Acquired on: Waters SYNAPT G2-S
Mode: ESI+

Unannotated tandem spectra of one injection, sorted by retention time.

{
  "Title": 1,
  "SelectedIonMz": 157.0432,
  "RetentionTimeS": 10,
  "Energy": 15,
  "msms": [[52.920, 34], [73.962, 46], [83.965, 19], [87.002, 18], [92.930, 87], [110.874, 20], [112.138, 24], [118.902, 67], [139.031, 45], [141.848, 33], [157.044, 100]]
}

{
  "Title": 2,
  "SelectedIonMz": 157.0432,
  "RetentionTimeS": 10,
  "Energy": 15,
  "msms": [[109.023, 23], [137.018, 38], [139.031, 42], [141.047, 65], [157.043, 100]]
}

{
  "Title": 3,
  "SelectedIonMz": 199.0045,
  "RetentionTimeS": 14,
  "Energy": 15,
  "msms": [[53.083, 8], [62.929, 9], [63.943, 14], [106.909, 11], [130.967, 100], [131.130, 5], [131.970, 8], [132.965, 25], [142.009, 6], [143.083, 5], [148.979, 8], [155.000, 16], [159.982, 6], [182.108, 41]]
}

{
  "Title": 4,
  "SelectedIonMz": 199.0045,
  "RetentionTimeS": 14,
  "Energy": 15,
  "msms": [[96.873, 24], [130.967, 100], [132.965, 60], [133.924, 13], [133.967, 17], [149.823, 38], [158.181, 10], [187.852, 22], [189.899, 27], [199.006, 37]]
}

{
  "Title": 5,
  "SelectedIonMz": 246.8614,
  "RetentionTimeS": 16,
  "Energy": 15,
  "msms": [[52.012, 52], [86.072, 33], [88.903, 45], [96.923, 52], [112.916, 34], [128.897, 37], [130.925, 42], [140.911, 43], [193.193, 59], [195.787, 37], [214.914, 47], [221.873, 100], [230.795, 36], [233.815, 35]]
}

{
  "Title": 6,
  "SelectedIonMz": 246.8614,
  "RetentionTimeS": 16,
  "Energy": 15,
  "msms": [[119.086, 53], [130.930, 41], [158.097, 62], [176.952, 100], [225.263, 53], [225.800, 44], [242.181, 47]]
}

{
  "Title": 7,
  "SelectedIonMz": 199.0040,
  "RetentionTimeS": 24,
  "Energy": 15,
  "msms": [[62.928, 8], [79.883, 21], [88.865, 9], [112.070, 8], [130.931, 5], [130.967, 100], [132.960, 4], [132.965, 16], [136.930, 7], [147.133, 9], [148.979, 6], [170.052, 21], [199.001, 12]]
}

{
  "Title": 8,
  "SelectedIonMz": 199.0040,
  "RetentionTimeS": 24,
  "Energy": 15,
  "msms": [[50.074, 11], [83.099, 17], [100.077, 10], [102.944, 33], [103.945, 12], [105.105, 6], [130.966, 100], [132.964, 51], [166.050, 8], [171.788, 8]]
}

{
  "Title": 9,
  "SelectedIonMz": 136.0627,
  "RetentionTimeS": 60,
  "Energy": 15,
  "msms": [[74.982, 45], [75.996, 50], [88.088, 23], [92.027, 30], [119.038, 28], [120.034, 58], [121.090, 41], [128.882, 56], [136.063, 100]]
}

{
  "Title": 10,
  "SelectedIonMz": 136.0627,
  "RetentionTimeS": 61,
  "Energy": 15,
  "msms": [[73.057, 36], [119.032, 100], [124.065, 27], [136.063, 90]]
}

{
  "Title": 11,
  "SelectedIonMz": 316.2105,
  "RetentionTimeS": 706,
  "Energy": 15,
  "msms": [[77.961, 30], [81.072, 46], [102.094, 100], [182.116, 100], [199.803, 90], [203.044, 54], [279.339, 32], [316.210, 48]]
}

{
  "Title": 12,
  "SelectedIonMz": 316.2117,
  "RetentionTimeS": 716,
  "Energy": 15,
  "msms": [[81.070, 51], [84.082, 33], [86.114, 39], [102.036, 35], [102.092, 73], [109.932, 40], [114.947, 43], [116.992, 63], [155.922, 61], [165.079, 37], [204.245, 70], [206.251, 58], [246.238, 100], [251.918, 47]]
}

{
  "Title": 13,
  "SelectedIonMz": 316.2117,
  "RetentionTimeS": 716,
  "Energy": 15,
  "msms": [[84.080, 43], [84.084, 14], [102.090, 50], [123.121, 44], [124.938, 27], [127.164, 31], [174.827, 26], [311.048, 100], [316.209, 29]]
}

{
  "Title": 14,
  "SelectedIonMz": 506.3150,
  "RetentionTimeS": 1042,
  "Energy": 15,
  "msms": [[177.111, 61], [236.268, 59], [277.721, 70], [285.749, 52], [290.993, 50], [297.102, 46], [313.184, 46], [321.809, 77], [366.752, 57], [408.238, 100], [415.423, 56], [483.516, 66], [489.280, 50], [491.986, 46]]
}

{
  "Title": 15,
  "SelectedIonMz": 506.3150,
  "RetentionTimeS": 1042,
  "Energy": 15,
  "msms": [[179.062, 64], [207.124, 91], [221.781, 42], [272.018, 88], [299.187, 46], [340.804, 46], [344.270, 81], [353.167, 37], [395.014, 100], [400.848, 43], [430.820, 40], [432.048, 52], [444.246, 52], [469.047, 51]]
}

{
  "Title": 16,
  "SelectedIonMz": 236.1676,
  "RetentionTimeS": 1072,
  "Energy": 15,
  "msms": [[74.098, 79], [82.045, 38], [92.109, 48], [95.049, 98], [114.058, 88], [148.117, 45], [171.984, 40], [176.096, 98], [189.025, 100], [198.082, 69], [212.070, 60], [229.900, 81]]
}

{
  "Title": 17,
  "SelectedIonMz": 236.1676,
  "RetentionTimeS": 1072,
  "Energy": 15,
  "msms": [[82.026, 55], [87.063, 45], [120.078, 58], [137.033, 58], [142.078, 100], [147.098, 51], [167.088, 64]]
}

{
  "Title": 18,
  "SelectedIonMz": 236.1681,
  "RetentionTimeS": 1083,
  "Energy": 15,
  "msms": [[64.012, 62], [73.899, 55], [86.917, 37], [88.065, 43], [99.866, 35], [109.101, 42], [109.116, 45], [135.030, 72], [150.042, 57], [172.868, 100], [177.163, 78], [188.999, 40], [206.016, 38], [212.092, 48]]
}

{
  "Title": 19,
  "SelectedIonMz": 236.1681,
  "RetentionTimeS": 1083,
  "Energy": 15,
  "msms": [[107.053, 67], [130.068, 52], [133.841, 39], [149.061, 52], [163.041, 54], [174.189, 100], [175.097, 61]]
}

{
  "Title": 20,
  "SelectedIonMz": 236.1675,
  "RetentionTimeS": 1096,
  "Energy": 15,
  "msms": [[102.979, 17], [119.015, 38], [123.023, 16], [126.092, 59], [135.077, 15], [146.880, 41], [162.928, 45], [172.936, 40], [226.808, 100]]
}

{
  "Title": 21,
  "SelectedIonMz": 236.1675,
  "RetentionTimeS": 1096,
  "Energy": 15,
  "msms": [[64.552, 43], [69.743, 42], [69.872, 100], [70.831, 24], [78.196, 35], [91.600, 37], [126.126, 33], [142.434, 38], [149.119, 92], [151.292, 38], [179.109, 33], [205.596, 40]]
}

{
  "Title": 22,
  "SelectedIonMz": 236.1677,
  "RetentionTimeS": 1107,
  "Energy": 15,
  "msms": [[62.053, 100], [65.950, 55], [67.890, 100], [114.936, 64], [116.048, 64], [120.905, 43], [126.924, 100], [139.034, 66], [141.897, 49], [146.846, 55], [178.102, 55], [189.128, 79], [195.031, 72], [223.173, 43]]
}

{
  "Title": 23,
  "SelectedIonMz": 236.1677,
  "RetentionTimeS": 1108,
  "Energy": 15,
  "msms": [[123.080, 100], [124.033, 74], [126.017, 32], [147.129, 40], [186.077, 49], [207.143, 72]]
}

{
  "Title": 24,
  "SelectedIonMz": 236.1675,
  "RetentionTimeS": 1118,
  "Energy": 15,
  "msms": [[75.104, 12], [76.995, 4], [85.062, 8], [99.994, 19], [134.045, 4], [145.994, 5], [146.015, 100], [153.904, 4], [162.077, 4], [166.835, 9], [186.203, 8], [207.147, 7]]
}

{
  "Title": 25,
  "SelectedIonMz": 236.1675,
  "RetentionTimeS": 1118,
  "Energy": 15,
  "msms": [[90.045, 100], [126.054, 70], [148.111, 64], [151.085, 43], [195.113, 61], [204.257, 34], [206.104, 41]]
}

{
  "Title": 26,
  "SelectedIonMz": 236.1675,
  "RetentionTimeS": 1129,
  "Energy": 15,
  "msms": [[69.979, 47], [95.868, 40], [98.079, 23], [104.073, 34], [118.841, 34], [121.931, 21], [132.912, 18], [132.935, 100], [135.082, 17], [181.953, 26], [195.982, 20], [219.859, 61], [232.749, 19]]
}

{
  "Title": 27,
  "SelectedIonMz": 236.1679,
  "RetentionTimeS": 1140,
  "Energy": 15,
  "msms": [[77.039, 96], [95.022, 32], [108.088, 68], [118.089, 74], [127.889, 34], [154.026, 45], [163.074, 40], [167.121, 66], [197.081, 62], [212.764, 100], [214.061, 42], [227.112, 85], [230.112, 64], [231.213, 43]]
}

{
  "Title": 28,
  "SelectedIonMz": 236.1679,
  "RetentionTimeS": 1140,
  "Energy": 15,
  "msms": [[62.992, 29], [87.063, 33], [93.037, 100], [132.907, 51]]
}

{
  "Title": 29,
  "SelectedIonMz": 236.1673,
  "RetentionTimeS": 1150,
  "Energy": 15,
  "msms": [[77.074, 49], [82.937, 59], [93.071, 29], [105.990, 43], [115.057, 29], [142.155, 30], [156.967, 29], [158.155, 26], [164.999, 100], [172.933, 30], [180.111, 23], [184.129, 35], [221.163, 29], [221.930, 56]]
}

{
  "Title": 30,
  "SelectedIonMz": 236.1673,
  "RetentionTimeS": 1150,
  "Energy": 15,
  "msms": [[135.078, 93], [184.112, 63], [196.129, 50], [207.150, 73], [221.166, 100]]
}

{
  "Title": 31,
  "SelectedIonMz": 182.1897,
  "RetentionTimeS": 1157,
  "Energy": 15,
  "msms": [[83.088, 43], [121.028, 12], [182.192, 100]]
}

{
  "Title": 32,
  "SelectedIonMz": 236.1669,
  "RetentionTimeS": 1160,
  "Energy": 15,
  "msms": [[106.012, 56], [132.869, 24], [133.103, 26], [137.146, 30], [137.855, 47], [139.166, 45], [143.090, 81], [147.079, 39], [174.920, 39], [179.110, 100], [190.886, 56], [195.119, 35], [198.898, 44], [204.983, 71]]
}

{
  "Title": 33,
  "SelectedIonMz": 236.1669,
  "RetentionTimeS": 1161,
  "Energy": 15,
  "msms": [[104.071, 37], [119.086, 100], [121.091, 85], [125.061, 63], [157.979, 63], [173.081, 68], [216.842, 88]]
}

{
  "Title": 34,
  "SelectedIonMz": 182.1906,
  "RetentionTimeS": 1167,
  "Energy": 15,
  "msms": [[75.968, 9], [97.031, 36], [126.065, 16], [145.024, 22], [165.138, 36], [174.925, 26], [182.192, 100]]
}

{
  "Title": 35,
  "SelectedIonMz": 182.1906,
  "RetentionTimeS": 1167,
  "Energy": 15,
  "msms": [[96.134, 58], [149.021, 71], [178.102, 49], [182.189, 100]]
}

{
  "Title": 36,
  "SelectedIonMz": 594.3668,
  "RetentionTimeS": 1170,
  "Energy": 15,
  "msms": [[89.060, 80], [90.064, 27], [101.060, 39], [133.087, 55], [145.089, 47], [177.081, 64], [196.124, 39], [251.149, 42], [383.289, 18], [487.115, 52], [489.293, 22], [577.331, 24], [577.345, 100], [578.341, 29]]
}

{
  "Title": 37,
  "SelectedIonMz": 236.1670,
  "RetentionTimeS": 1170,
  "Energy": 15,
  "msms": [[66.050, 26], [101.006, 29], [103.860, 100], [105.137, 37], [128.038, 11], [130.098, 14], [143.072, 21], [211.917, 23], [212.153, 13], [223.215, 19], [232.103, 16]]
}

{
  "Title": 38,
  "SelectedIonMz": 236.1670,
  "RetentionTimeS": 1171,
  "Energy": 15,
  "msms": [[64.076, 34], [106.126, 100], [109.004, 91], [122.872, 75], [133.102, 34], [177.066, 63]]
}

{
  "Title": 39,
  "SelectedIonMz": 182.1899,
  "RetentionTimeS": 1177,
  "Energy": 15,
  "msms": [[59.921, 21], [85.024, 63], [91.057, 30], [91.938, 69], [110.925, 29], [121.027, 43], [122.064, 100], [123.083, 36], [141.082, 50], [147.890, 21], [149.026, 54], [163.036, 33], [169.209, 64], [180.013, 43]]
}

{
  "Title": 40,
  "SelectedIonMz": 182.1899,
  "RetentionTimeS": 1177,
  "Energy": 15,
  "msms": [[77.039, 98], [139.899, 100], [149.028, 28], [151.073, 59]]
}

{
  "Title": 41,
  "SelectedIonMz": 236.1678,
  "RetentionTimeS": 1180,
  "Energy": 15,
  "msms": [[59.937, 100], [61.069, 69], [97.110, 38], [126.148, 53], [155.866, 37], [174.816, 76], [176.116, 29], [227.275, 92], [229.170, 39], [231.743, 35]]
}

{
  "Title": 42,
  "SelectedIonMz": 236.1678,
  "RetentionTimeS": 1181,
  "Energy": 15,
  "msms": [[96.274, 100], [174.613, 60], [189.132, 92], [203.265, 76]]
}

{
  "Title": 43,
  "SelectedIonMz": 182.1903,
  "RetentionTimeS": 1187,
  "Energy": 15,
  "msms": [[62.062, 100], [84.091, 93], [95.087, 52], [113.016, 40], [121.069, 82], [131.979, 43], [134.875, 80], [153.832, 42], [156.950, 35], [162.936, 73], [163.036, 38], [168.084, 62], [172.785, 39], [182.188, 44]]
}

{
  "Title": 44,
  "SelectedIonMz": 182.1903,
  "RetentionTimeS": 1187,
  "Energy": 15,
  "msms": [[82.067, 47], [83.679, 47], [121.103, 100], [182.191, 100]]
}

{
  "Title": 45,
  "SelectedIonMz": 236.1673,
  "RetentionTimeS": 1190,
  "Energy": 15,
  "msms": [[108.849, 70], [122.081, 40], [133.106, 30], [160.111, 46], [168.160, 100], [173.091, 36], [189.990, 33], [195.219, 44], [196.881, 44], [200.207, 48], [230.865, 38]]
}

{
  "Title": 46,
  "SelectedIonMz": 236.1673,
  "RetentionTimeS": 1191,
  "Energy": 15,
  "msms": [[57.072, 45], [61.038, 38], [61.917, 48], [90.062, 87], [109.074, 31], [115.063, 100], [124.918, 31], [126.078, 27], [132.044, 77], [175.111, 60], [198.146, 53], [221.169, 45]]
}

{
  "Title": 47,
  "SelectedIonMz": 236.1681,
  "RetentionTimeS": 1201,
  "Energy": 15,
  "msms": [[54.892, 62], [74.061, 55], [83.939, 70], [92.995, 60], [101.901, 47], [126.989, 100], [136.030, 92], [138.054, 47], [173.089, 62], [181.849, 53], [183.061, 75], [196.168, 50], [210.139, 50], [220.108, 85]]
}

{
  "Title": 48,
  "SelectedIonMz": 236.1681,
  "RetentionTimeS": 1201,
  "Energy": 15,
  "msms": [[123.095, 100], [159.870, 85], [165.839, 43], [201.237, 38]]
}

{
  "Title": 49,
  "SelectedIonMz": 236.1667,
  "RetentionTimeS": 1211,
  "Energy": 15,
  "msms": [[77.007, 34], [87.064, 32], [115.097, 48], [159.051, 72], [170.969, 36], [170.987, 34], [232.922, 100]]
}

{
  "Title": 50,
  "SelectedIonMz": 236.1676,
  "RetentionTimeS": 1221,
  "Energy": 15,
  "msms": [[67.921, 81], [87.063, 44], [99.973, 46], [118.077, 51], [121.115, 51], [135.895, 66], [140.874, 97], [143.086, 47], [154.019, 49], [179.104, 80], [192.999, 54], [194.145, 97], [199.880, 100], [201.027, 76]]
}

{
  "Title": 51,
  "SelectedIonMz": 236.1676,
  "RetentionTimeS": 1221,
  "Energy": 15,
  "msms": [[61.011, 16], [76.027, 25], [126.007, 63], [162.953, 20], [174.088, 26], [193.068, 24], [211.247, 100], [218.118, 33], [234.104, 12]]
}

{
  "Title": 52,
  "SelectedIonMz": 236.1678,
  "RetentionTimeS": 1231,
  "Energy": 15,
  "msms": [[53.928, 76], [73.993, 24], [77.995, 45], [120.952, 40], [123.940, 31], [141.043, 83], [162.138, 59], [171.124, 64], [177.109, 33], [179.113, 36], [227.788, 78], [227.834, 41], [231.145, 100]]
}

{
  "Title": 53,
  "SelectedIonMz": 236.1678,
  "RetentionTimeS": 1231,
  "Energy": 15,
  "msms": [[87.061, 39], [131.049, 40], [154.977, 100], [183.031, 57], [187.136, 58], [191.085, 36], [193.168, 30], [222.941, 57]]
}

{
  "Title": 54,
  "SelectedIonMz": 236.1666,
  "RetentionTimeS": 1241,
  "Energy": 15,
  "msms": [[61.948, 72], [87.990, 49], [88.074, 46], [92.060, 74], [97.014, 60], [114.069, 55], [145.822, 63], [148.943, 100], [171.157, 94], [194.054, 49], [198.137, 77], [206.891, 54], [221.154, 77], [232.127, 97]]
}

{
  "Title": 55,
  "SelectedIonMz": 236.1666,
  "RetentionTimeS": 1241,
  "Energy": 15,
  "msms": [[62.990, 49], [95.049, 74], [104.054, 36], [134.893, 100], [164.067, 85], [218.154, 100]]
}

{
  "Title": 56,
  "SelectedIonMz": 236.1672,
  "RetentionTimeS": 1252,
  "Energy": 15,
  "msms": [[64.942, 45], [87.973, 39], [98.990, 34], [122.162, 66], [159.847, 100], [167.064, 39], [168.837, 42], [173.932, 30], [189.084, 97], [199.963, 35], [201.095, 30], [207.146, 76], [225.249, 63], [225.891, 45]]
}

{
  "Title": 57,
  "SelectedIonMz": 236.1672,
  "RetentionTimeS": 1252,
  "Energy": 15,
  "msms": [[61.011, 74], [104.060, 58], [106.072, 63], [116.060, 50], [134.095, 82], [135.056, 39], [160.085, 63], [178.065, 39], [180.114, 100]]
}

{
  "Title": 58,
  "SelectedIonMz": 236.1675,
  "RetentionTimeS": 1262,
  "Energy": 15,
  "msms": [[73.979, 29], [85.026, 55], [88.098, 52], [89.055, 24], [101.003, 47], [112.888, 49], [119.920, 24], [164.055, 28], [178.161, 33], [190.156, 100], [210.799, 24], [212.114, 22], [213.864, 40], [216.105, 23]]
}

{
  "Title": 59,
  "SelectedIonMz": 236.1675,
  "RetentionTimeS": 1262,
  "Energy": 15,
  "msms": [[59.954, 42], [89.044, 51], [91.038, 89], [93.037, 100], [106.045, 33], [118.900, 48], [198.008, 42], [218.942, 67], [236.168, 69]]
}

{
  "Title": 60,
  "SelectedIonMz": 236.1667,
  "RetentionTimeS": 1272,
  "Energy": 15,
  "msms": [[56.921, 78], [65.014, 78], [86.915, 78], [104.901, 65], [105.074, 75], [108.048, 69], [131.086, 75], [133.081, 57], [141.069, 69], [142.169, 100], [143.925, 82], [179.107, 55], [191.167, 78], [198.056, 82]]
}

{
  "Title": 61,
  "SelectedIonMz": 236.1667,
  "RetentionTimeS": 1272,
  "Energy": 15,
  "msms": [[74.903, 31], [89.009, 58], [115.093, 20], [118.041, 33], [130.073, 71], [171.122, 100], [176.966, 43], [179.110, 27], [192.124, 18], [210.986, 34]]
}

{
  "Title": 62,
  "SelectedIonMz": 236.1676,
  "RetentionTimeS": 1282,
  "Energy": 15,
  "msms": [[84.081, 20], [87.063, 18], [93.061, 13], [104.073, 17], [126.054, 22], [156.203, 15], [159.837, 28], [164.181, 16], [174.992, 32], [188.911, 32], [222.993, 19], [223.117, 36], [229.948, 100], [233.006, 22]]
}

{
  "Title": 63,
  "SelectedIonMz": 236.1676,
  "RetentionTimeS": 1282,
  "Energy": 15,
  "msms": [[57.070, 84], [79.054, 76], [80.053, 71], [86.063, 39], [92.129, 58], [125.071, 100], [128.992, 96], [147.187, 51], [159.054, 71], [164.107, 56], [171.121, 84], [190.820, 76]]
}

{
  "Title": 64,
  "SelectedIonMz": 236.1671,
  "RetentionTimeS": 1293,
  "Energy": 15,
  "msms": [[61.010, 31], [72.901, 44], [81.072, 39], [81.968, 52], [86.062, 63], [112.870, 48], [113.946, 81], [119.853, 65], [122.851, 31], [125.070, 48], [126.058, 39], [138.920, 36], [143.091, 33], [180.175, 100]]
}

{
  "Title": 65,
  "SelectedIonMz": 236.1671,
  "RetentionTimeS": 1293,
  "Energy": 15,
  "msms": [[117.076, 100], [141.099, 29], [148.115, 31], [165.040, 55], [196.072, 63], [207.080, 55]]
}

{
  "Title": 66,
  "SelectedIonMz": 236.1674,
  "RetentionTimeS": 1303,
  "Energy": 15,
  "msms": [[53.078, 40], [58.900, 33], [76.028, 35], [80.087, 59], [87.064, 100], [98.059, 20], [146.069, 17], [169.813, 19], [203.093, 21], [215.769, 64], [220.135, 41], [226.038, 19], [227.843, 30]]
}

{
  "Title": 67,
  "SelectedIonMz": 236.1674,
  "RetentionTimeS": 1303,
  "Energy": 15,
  "msms": [[123.081, 30], [126.052, 80], [137.043, 33], [201.129, 26], [222.753, 100], [231.230, 33]]
}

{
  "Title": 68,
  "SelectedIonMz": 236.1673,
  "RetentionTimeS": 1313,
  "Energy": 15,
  "msms": [[80.050, 60], [80.968, 57], [81.992, 51], [95.996, 50], [96.025, 54], [113.840, 72], [129.089, 47], [153.942, 51], [175.151, 100], [181.078, 47], [187.950, 47], [191.816, 82], [198.830, 57], [211.189, 50]]
}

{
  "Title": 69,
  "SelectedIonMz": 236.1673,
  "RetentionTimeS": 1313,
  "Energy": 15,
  "msms": [[115.091, 19], [129.013, 58], [134.046, 51], [162.090, 22], [195.791, 22], [206.154, 100], [207.044, 19], [207.861, 33], [223.744, 42]]
}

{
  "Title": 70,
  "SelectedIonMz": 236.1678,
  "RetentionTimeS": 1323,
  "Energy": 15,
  "msms": [[62.989, 26], [67.951, 26], [87.065, 100], [105.859, 40], [121.079, 48], [161.193, 40], [169.802, 63], [173.155, 30], [186.777, 27], [186.894, 25], [210.173, 41], [224.777, 56], [226.197, 37], [231.061, 64]]
}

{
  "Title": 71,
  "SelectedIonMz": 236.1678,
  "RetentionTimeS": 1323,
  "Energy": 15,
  "msms": [[59.033, 100], [87.061, 44], [104.949, 32], [115.060, 55], [146.994, 40], [178.085, 44], [179.108, 45], [196.122, 20], [208.118, 89], [221.842, 25]]
}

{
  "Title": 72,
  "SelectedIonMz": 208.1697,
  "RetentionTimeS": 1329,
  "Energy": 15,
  "msms": [[59.080, 13], [118.074, 13], [147.087, 15], [148.077, 12], [161.973, 12], [162.086, 7], [176.104, 18], [178.121, 27], [179.127, 39], [192.136, 37], [192.140, 51], [193.147, 100], [194.146, 17], [208.172, 52]]
}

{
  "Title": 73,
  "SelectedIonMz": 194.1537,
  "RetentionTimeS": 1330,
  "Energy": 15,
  "msms": [[76.069, 58], [80.021, 54], [86.020, 55], [93.071, 51], [94.068, 86], [96.085, 65], [109.090, 81], [129.839, 84], [137.082, 81], [146.094, 62], [164.109, 100], [165.114, 83], [177.867, 71], [191.996, 98]]
}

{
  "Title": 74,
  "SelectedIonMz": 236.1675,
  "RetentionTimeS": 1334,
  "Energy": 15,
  "msms": [[55.976, 38], [59.047, 42], [98.864, 100], [119.050, 43], [131.057, 81], [133.101, 54], [150.920, 54], [160.086, 58], [167.871, 20], [187.109, 52], [198.880, 61], [206.894, 30], [223.973, 42], [233.750, 28]]
}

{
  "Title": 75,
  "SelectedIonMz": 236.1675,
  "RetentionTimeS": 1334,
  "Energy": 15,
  "msms": [[56.969, 41], [115.094, 87], [128.949, 41], [135.046, 36], [152.073, 100], [202.058, 51]]
}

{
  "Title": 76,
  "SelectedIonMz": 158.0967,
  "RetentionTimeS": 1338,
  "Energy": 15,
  "msms": [[84.962, 100], [91.056, 19], [115.053, 58], [116.062, 17], [128.049, 23], [141.053, 43], [143.070, 21], [143.076, 19], [144.095, 17], [145.869, 13], [158.094, 57]]
}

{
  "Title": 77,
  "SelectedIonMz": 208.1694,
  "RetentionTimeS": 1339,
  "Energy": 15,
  "msms": [[99.949, 5], [112.934, 7], [119.086, 6], [150.024, 6], [151.101, 9], [174.090, 4], [176.104, 4], [177.117, 9], [178.124, 29], [192.139, 25], [193.147, 33], [194.152, 12], [198.128, 7], [208.170, 100]]
}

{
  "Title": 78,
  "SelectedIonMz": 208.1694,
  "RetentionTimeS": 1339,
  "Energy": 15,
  "msms": [[123.135, 12], [162.091, 11], [162.095, 14], [165.116, 10], [176.105, 17], [177.108, 6], [177.116, 13], [178.122, 34], [179.119, 5], [192.136, 62], [192.140, 56], [193.139, 11], [193.146, 43], [208.170, 100]]
}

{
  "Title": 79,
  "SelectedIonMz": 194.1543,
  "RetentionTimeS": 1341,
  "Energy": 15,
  "msms": [[109.067, 34], [110.096, 60], [115.087, 19], [120.082, 18], [121.088, 26], [122.062, 50], [122.830, 100], [138.087, 43], [163.041, 45], [165.166, 51], [169.822, 23], [194.154, 37]]
}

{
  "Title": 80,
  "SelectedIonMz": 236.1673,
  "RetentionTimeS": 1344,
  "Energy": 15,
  "msms": [[81.897, 45], [101.071, 66], [106.973, 53], [108.056, 39], [125.074, 42], [142.859, 64], [145.994, 44], [146.842, 68], [150.054, 79], [158.078, 49], [176.869, 100], [196.067, 43], [207.153, 40], [214.062, 81]]
}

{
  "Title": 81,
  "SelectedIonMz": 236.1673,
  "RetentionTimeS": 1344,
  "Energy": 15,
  "msms": [[89.043, 15], [104.073, 28], [108.045, 39], [151.826, 34], [202.791, 49], [205.230, 16], [221.049, 100]]
}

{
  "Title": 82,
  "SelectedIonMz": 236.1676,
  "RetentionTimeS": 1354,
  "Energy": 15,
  "msms": [[64.072, 24], [79.975, 34], [80.053, 100], [84.882, 30], [87.062, 46], [96.044, 61], [107.052, 23], [108.047, 31], [115.021, 46], [135.033, 30], [160.843, 21], [196.905, 37], [212.854, 29], [216.932, 46]]
}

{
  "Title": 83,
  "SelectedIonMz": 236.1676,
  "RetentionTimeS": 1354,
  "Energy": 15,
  "msms": [[75.027, 48], [89.042, 43], [105.076, 29], [107.065, 100], [109.077, 91], [115.057, 35], [158.086, 23], [195.157, 52], [215.755, 29], [222.181, 75]]
}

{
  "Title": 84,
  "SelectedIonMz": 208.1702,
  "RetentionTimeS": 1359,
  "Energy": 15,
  "msms": [[77.941, 3], [139.086, 4], [148.075, 5], [162.092, 16], [164.106, 8], [166.117, 4], [177.111, 6], [178.116, 5], [178.122, 13], [192.138, 39], [192.144, 8], [193.146, 49], [205.815, 3], [208.170, 100]]
}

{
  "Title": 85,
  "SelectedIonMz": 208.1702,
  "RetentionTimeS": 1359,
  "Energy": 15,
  "msms": [[94.065, 6], [121.052, 5], [162.092, 13], [163.098, 8], [166.118, 6], [176.105, 25], [177.109, 5], [177.114, 9], [178.120, 16], [178.125, 19], [192.139, 70], [193.143, 21], [193.148, 19], [208.171, 100]]
}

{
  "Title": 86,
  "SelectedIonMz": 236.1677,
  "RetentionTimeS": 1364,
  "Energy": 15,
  "msms": [[52.996, 70], [77.926, 58], [87.061, 28], [107.087, 40], [140.017, 40], [143.923, 33], [166.135, 90], [181.792, 40], [188.013, 100], [207.225, 39], [209.110, 28], [224.127, 28], [226.864, 48], [236.172, 43]]
}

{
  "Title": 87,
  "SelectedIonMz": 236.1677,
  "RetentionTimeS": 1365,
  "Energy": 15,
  "msms": [[80.051, 27], [105.039, 28], [107.050, 43], [108.045, 100], [122.885, 19], [125.073, 19], [126.057, 32], [127.055, 27], [147.095, 51], [171.121, 24], [221.068, 20]]
}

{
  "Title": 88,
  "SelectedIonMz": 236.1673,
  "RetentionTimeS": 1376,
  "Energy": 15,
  "msms": [[80.043, 16], [98.034, 45], [100.931, 14], [104.071, 28], [116.956, 27], [147.007, 20], [148.968, 32], [149.022, 20], [151.060, 19], [166.862, 14], [172.931, 21], [175.076, 23], [186.819, 100], [206.150, 16]]
}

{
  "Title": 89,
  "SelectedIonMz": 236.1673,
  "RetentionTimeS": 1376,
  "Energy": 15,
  "msms": [[87.064, 88], [88.030, 74], [92.022, 67], [115.057, 44], [143.088, 48], [144.096, 40], [169.084, 74], [182.162, 100], [185.135, 44], [191.928, 35], [212.108, 81], [219.097, 39], [221.150, 35], [236.170, 44]]
}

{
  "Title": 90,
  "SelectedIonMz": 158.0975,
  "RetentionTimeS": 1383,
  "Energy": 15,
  "msms": [[103.054, 10], [115.056, 44], [130.093, 34], [135.034, 6], [141.071, 9], [143.077, 23], [144.057, 12], [144.078, 6], [158.099, 100]]
}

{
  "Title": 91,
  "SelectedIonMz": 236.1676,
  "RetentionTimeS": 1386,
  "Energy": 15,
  "msms": [[80.050, 35], [87.064, 60], [121.839, 100], [125.070, 44], [145.087, 22], [146.062, 33], [157.960, 25], [178.130, 67], [181.135, 51], [182.858, 25], [194.822, 36]]
}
